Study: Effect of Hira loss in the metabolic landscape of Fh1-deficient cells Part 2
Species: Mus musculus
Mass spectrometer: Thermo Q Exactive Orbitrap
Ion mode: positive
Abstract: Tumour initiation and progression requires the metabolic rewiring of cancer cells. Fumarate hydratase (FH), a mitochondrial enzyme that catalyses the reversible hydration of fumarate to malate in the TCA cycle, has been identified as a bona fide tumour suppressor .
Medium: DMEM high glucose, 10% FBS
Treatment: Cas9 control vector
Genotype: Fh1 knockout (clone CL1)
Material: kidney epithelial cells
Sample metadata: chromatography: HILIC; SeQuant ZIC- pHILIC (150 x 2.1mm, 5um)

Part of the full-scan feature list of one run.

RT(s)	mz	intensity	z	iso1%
645	401.195	2.9e5	-	-
645	276.155	2.7e5	-	-
645	157.074	2.5e5	-	-
645	801.519	2.4e5	-	-
645	100.112	2.2e5	-	-
645	399.144	2.0e5	-	-
645	237.169	1.6e5	-	-
645	268.104	1.4e5	-	-
646	213.094	1.0e6	-	-
646	466.769	4.1e5	2	39
646	404.186	2.5e5	-	-
646	455.253	2.3e5	-	-
646	221.138	1.9e5	-	-
646	488.260	1.5e5	-	-
646	139.050	1.5e5	-	-
646	109.076	1.3e5	-	-
646	458.250	1.3e5	-	-
647	219.097	3.1e5	-	-
647	721.769	2.7e5	-	-
647	204.134	2.6e5	-	-
647	428.036	2.5e5	-	-
647	74.060	2.2e5	-	-
647	186.076	2.1e5	-	-
647	344.181	2.0e5	-	-
647	317.137	1.8e5	-	-
647	351.113	1.7e5	-	-
647	180.159	1.7e5	-	-
647	150.112	1.5e5	-	-
647	608.384	1.4e5	-	-
648	136.062	1.3e6	-	-
648	244.165	9.3e5	-	-
648	212.118	9.1e5	-	-
648	74.096	8.9e5	-	-
648	212.179	4.3e5	-	-
648	132.102	3.9e5	-	-
648	212.009	3.4e5	-	-
648	288.253	3.2e5	-	-
648	217.107	3.0e5	-	-
648	200.172	2.9e5	-	-
648	316.161	2.5e5	-	-
648	168.069	2.3e5	-	-
648	117.091	2.1e5	-	-
648	378.132	1.6e5	-	-
650	118.061	8.3e5	-	-
650	542.068	6.9e5	-	-
650	308.115	6.2e5	-	-
650	212.065	4.5e5	-	-
650	308.149	3.9e5	-	-
650	361.172	3.7e5	-	-
650	73.790	2.9e5	-	-
650	212.074	2.0e5	-	-
650	73.789	2.0e5	-	-
650	439.211	1.7e5	-	-
650	408.209	1.5e5	-	-
650	323.101	1.4e5	-	-
651	306.075	4.3e5	-	-
651	469.071	3.4e5	-	-
651	136.589	2.9e5	-	-
651	366.144	2.3e5	-	-
651	208.162	1.8e5	-	-
651	193.134	1.6e5	-	-
652	233.059	1.3e6	-	-
652	84.044	1.2e6	-	-
652	76.021	5.5e5	-	-
652	77.022	5.3e5	-	-
652	245.059	4.5e5	-	-
652	151.096	3.1e5	-	-
652	76.019	2.8e5	-	-
652	160.097	2.5e5	-	-
652	116.071	2.4e5	-	-
652	290.080	2.4e5	-	-
652	215.023	2.1e5	-	-
652	130.086	2.1e5	-	-
652	113.107	1.8e5	-	-
652	177.033	1.8e5	-	-
653	162.022	4.8e5	-	-
653	889.251	4.6e5	-	-
653	291.064	3.6e5	-	-
653	501.168	3.2e5	-	-
653	100.021	2.2e5	-	-
653	778.282	2.0e5	-	-
653	246.133	1.9e5	-	-
653	310.079	1.2e5	-	-
655	308.145	5.4e5	-	-
655	473.119	4.1e5	-	-
655	889.465	3.0e5	-	-
655	150.076	1.8e5	-	-
655	171.109	1.5e5	-	-
655	115.075	1.4e5	-	-
656	400.244	4.9e5	-	-
656	829.966	3.6e5	-	-
656	830.168	3.4e5	-	-
656	830.230	3.4e5	-	-
656	308.025	2.0e5	-	-
657	403.232	8.5e5	-	-
657	198.053	8.3e5	-	-
657	98.984	6.9e5	-	-
657	889.321	3.9e5	-	-
657	257.149	2.9e5	-	-
657	419.188	2.2e5	-	-
658	149.057	8.5e5	-	-
658	148.041	8.4e5	-	-
658	333.176	6.8e5	-	-
658	148.053	5.4e5	-	-
658	148.050	5.4e5	-	-
658	308.031	5.3e5	-	-
658	148.068	5.2e5	-	-
658	212.061	5.2e5	-	-
658	830.035	5.1e5	-	-
658	212.126	5.0e5	-	-
658	172.080	3.5e5	-	-
658	238.045	3.0e5	-	-
658	391.182	2.9e5	-	-
658	536.165	2.5e5	-	-
658	148.047	2.3e5	-	-
658	431.119	2.1e5	-	-
658	142.032	1.9e5	-	-
658	530.271	1.8e5	-	-
658	212.133	1.8e5	-	-
659	148.066	1.2e6	-	-
659	148.065	1.1e6	-	-
659	148.109	4.4e5	-	-
659	131.034	4.2e5	-	-
659	212.081	4.2e5	-	-
659	829.899	2.8e5	-	-
659	131.047	2.8e5	-	-
659	131.107	2.6e5	-	-
659	394.189	1.9e5	-	-
659	189.087	1.8e5	-	-
661	359.148	1.3e6	-	-
661	212.106	7.9e5	-	-
661	148.043	6.9e5	-	-
661	175.071	4.7e5	-	-
661	545.128	3.4e5	-	-
661	148.073	3.4e5	-	-
661	386.192	1.9e5	-	-
661	235.154	1.6e5	-	-
662	309.129	4.5e5	-	-
662	346.047	4.0e5	-	-
662	329.193	3.9e5	-	-
662	383.217	3.5e5	-	-
662	111.066	2.1e5	-	-
662	247.048	1.6e5	-	-
662	222.170	1.4e5	-	-
663	637.157	1.1e6	1	21
663	233.077	1.1e6	-	-
663	246.079	8.0e5	-	-
663	541.161	4.9e5	-	-
663	276.166	4.7e5	-	-
663	298.096	4.2e5	-	-
663	391.193	3.5e5	-	-
663	830.697	2.9e5	-	-
663	240.142	2.7e5	-	-
663	212.112	2.4e5	-	-
663	404.236	2.2e5	-	-
663	228.123	2.2e5	-	-
663	332.185	1.5e5	-	-
663	401.195	1.5e5	-	-
664	490.177	7.2e5	-	-
664	246.156	7.2e5	-	-
664	164.092	3.1e5	-	-
664	113.071	1.9e5	-	-
664	213.122	1.4e5	-	-
666	98.984	1.0e6	-	-
666	365.105	9.1e5	-	-
666	304.114	3.3e5	-	-
666	248.160	3.0e5	-	-
666	347.170	2.6e5	-	-
666	174.992	2.6e5	-	-
666	387.191	2.4e5	-	-
666	158.154	2.4e5	-	-
666	195.123	2.3e5	-	-
666	832.361	2.1e5	-	-
666	288.225	1.7e5	-	-
667	263.087	7.8e5	-	-
667	88.076	6.9e5	-	-
667	218.150	2.4e5	-	-
667	191.128	2.1e5	-	-
667	164.067	1.8e5	-	-
667	363.187	1.7e5	-	-
668	476.306	3.8e5	-	-
669	306.129	4.4e5	-	-
669	354.179	3.3e5	-	-
669	696.204	2.9e5	-	-
671	339.108	6.5e5	-	-
672	184.054	1.3e6	-	-
672	156.042	5.3e5	-	-
672	166.026	4.2e5	-	-
672	80.973	2.0e5	-	-
673	104.107	8.5e5	-	-
673	86.095	5.3e5	-	-
673	767.180	4.4e5	-	-
673	428.109	4.1e5	-	-
673	242.126	3.7e5	-	-
673	123.040	2.0e5	-	-
673	91.784	2.0e5	-	-
673	572.187	2.0e5	-	-
673	91.988	1.4e5	-	-
674	389.121	1.1e6	-	-
674	560.216	3.9e5	-	-
674	264.047	3.7e5	-	-
676	768.121	8.4e5	-	-
676	831.446	6.6e5	-	-
676	86.096	6.5e5	-	-
676	331.045	5.8e5	-	-
676	71.072	1.8e5	-	-
677	831.365	1.2e6	-	-
677	120.102	7.4e5	-	-
677	162.076	6.7e5	-	-
677	293.098	6.0e5	-	-
677	397.156	5.6e5	-	-
678	425.044	7.9e5	-	-
678	377.150	6.9e5	-	-
678	344.127	4.0e5	-	-
679	831.614	6.4e5	-	-
679	193.143	5.7e5	-	-
679	184.113	5.6e5	-	-
679	404.187	3.0e5	-	-
679	866.913	2.8e5	-	-
681	275.052	1.1e6	-	-
681	102.091	7.4e5	-	-
681	184.028	4.6e5	-	-
681	696.204	3.3e5	-	-
682	866.682	5.0e5	-	-
682	263.054	2.6e5	-	-
682	207.059	2.5e5	-	-
682	674.223	2.4e5	-	-
683	325.113	1.3e6	1	19
683	830.778	1.1e6	-	-
683	242.077	8.3e5	-	-
683	184.039	3.4e5	-	-
683	650.205	2.8e5	-	-
684	163.060	6.1e5	-	-
684	391.284	3.3e5	-	-
684	204.087	2.4e5	-	-
684	158.154	2.3e5	-	-
686	548.171	1.0e6	1	22
686	456.201	9.7e5	-	-
686	707.220	3.6e5	-	-
686	770.774	2.2e5	-	-
687	767.414	7.2e5	-	-
687	767.490	4.7e5	-	-
687	473.138	2.9e5	-	-
687	514.142	2.4e5	-	-
687	383.695	2.3e5	-	-
687	139.018	1.4e5	-	-
688	576.193	6.0e5	1	15
688	285.119	3.7e5	-	-
688	129.139	3.1e5	-	-
688	826.273	2.3e5	-	-
688	164.067	2.2e5	-	-
688	97.040	2.2e5	-	-
688	213.122	1.7e5	-	-
688	172.133	1.6e5	-	-
689	384.115	1.1e6	1	18
689	184.050	1.1e6	-	-
689	582.210	8.9e5	1	31
689	212.104	5.3e5	-	-
689	831.530	4.5e5	-	-
689	417.142	4.4e5	-	-
689	766.950	4.2e5	-	-
689	219.097	2.9e5	-	-
689	246.079	1.9e5	-	-
689	208.163	1.9e5	-	-
689	222.029	1.7e5	-	-
689	202.180	1.4e5	-	-
689	446.187	1.3e5	-	-
691	212.103	3.3e5	-	-
691	366.108	2.9e5	-	-
691	249.108	2.4e5	-	-
691	615.174	2.1e5	-	-
691	637.155	1.3e5	-	-
691	245.149	1.1e5	-	-
692	610.232	8.1e5	1	27
692	298.096	5.3e5	-	-
692	203.223	1.7e5	-	-
692	394.189	1.4e5	-	-
692	331.011	1.2e5	-	-
692	397.168	1.2e5	-	-
693	146.027	9.0e5	-	-
693	196.080	2.6e5	-	-
693	313.175	2.3e5	-	-
693	399.117	1.5e5	-	-
693	137.079	1.2e5	-	-
694	271.103	4.0e5	-	-
694	856.453	2.4e5	-	-
694	84.044	1.6e5	-	-
694	358.164	1.3e5	-	-
694	771.004	1.3e5	-	-
694	164.136	1.3e5	-	-
696	184.092	2.3e5	-	-
696	212.077	2.3e5	-	-
696	331.076	1.9e5	-	-
696	531.136	1.9e5	-	-
696	352.054	1.3e5	-	-
697	205.082	8.6e5	-	-
697	348.070	8.6e5	1	14
697	767.103	5.4e5	-	-
697	124.087	3.6e5	-	-
697	378.069	3.1e5	-	-
697	866.759	2.9e5	-	-
697	282.118	2.3e5	-	-
697	856.704	2.3e5	-	-
697	130.159	1.3e5	-	-
698	489.114	1.3e6	1	17
698	355.011	1.0e6	-	-
698	423.183	7.0e5	-	-
698	357.008	6.1e5	1	33
698	400.244	5.3e5	-	-
698	347.170	2.7e5	-	-
698	160.097	2.3e5	-	-
698	351.041	1.9e5	-	-
698	212.060	1.9e5	-	-
698	212.112	1.9e5	-	-
698	129.066	1.6e5	-	-
698	172.097	1.3e5	-	-
698	406.090	1.2e5	-	-
699	315.158	1.2e6	1	17
699	442.185	9.0e5	1	16
699	88.076	6.8e5	-	-
699	767.258	6.0e5	-	-
699	293.098	3.3e5	-	-
699	195.003	2.3e5	-	-
699	216.985	1.5e5	-	-
699	888.782	1.4e5	-	-
699	560.161	1.2e5	-	-
701	832.862	2.3e5	-	-
701	401.195	1.9e5	-	-
701	239.149	1.3e5	-	-
702	157.170	4.3e5	-	-
702	767.566	3.2e5	-	-
702	382.200	2.9e5	-	-
702	790.804	2.4e5	-	-
702	212.012	1.8e5	-	-
702	101.071	1.5e5	-	-
702	127.087	1.4e5	-	-
703	191.128	1.7e5	-	-
703	99.055	1.6e5	-	-
704	250.051	8.4e5	-	-
704	445.165	6.0e5	-	-
704	275.171	5.8e5	-	-
704	110.071	5.3e5	-	-
704	161.128	3.9e5	-	-
704	456.185	3.8e5	-	-
704	839.375	3.4e5	-	-
704	325.043	2.8e5	-	-
704	193.095	2.8e5	-	-
704	541.161	2.5e5	-	-
704	275.103	2.3e5	-	-
704	105.074	2.2e5	-	-
704	89.071	2.1e5	-	-
704	425.214	1.5e5	-	-
706	203.053	1.1e6	-	-
706	86.060	5.4e5	-	-
706	244.079	5.3e5	-	-
706	830.695	4.8e5	-	-
706	270.148	4.4e5	-	-
706	260.053	4.3e5	-	-
706	261.121	2.8e5	-	-
706	216.066	2.8e5	-	-
706	560.079	2.5e5	-	-
706	84.044	2.0e5	-	-
706	689.048	1.7e5	-	-
706	232.093	1.7e5	-	-
706	889.118	1.7e5	-	-
706	664.115	1.2e5	-	-
707	250.093	3.8e5	-	-
707	289.162	3.5e5	-	-
707	184.007	2.5e5	-	-
707	479.130	2.1e5	-	-
707	166.086	2.0e5	-	-
707	321.066	1.9e5	-	-
707	233.059	1.7e5	-	-
707	73.065	1.6e5	-	-
707	108.081	1.4e5	-	-
707	302.063	1.3e5	-	-
708	831.447	7.2e5	-	-
708	559.158	5.8e5	-	-
708	179.049	4.0e5	-	-
708	195.088	3.9e5	-	-
708	507.152	2.8e5	-	-
708	315.058	2.8e5	-	-
708	308.072	2.5e5	-	-
708	95.060	2.4e5	-	-
708	306.075	2.0e5	-	-
708	790.569	1.7e5	-	-
708	237.169	1.6e5	-	-
708	221.138	1.5e5	-	-
708	564.359	1.4e5	-	-
708	103.131	1.4e5	-	-
708	112.087	1.3e5	-	-
709	212.084	8.3e5	-	-
709	310.095	7.7e5	-	-
709	349.117	7.6e5	1	16
709	172.116	7.5e5	-	-
709	214.099	7.0e5	-	-
709	767.027	5.3e5	-	-
709	251.069	4.2e5	-	-
709	315.080	4.2e5	-	-
709	212.127	3.0e5	-	-
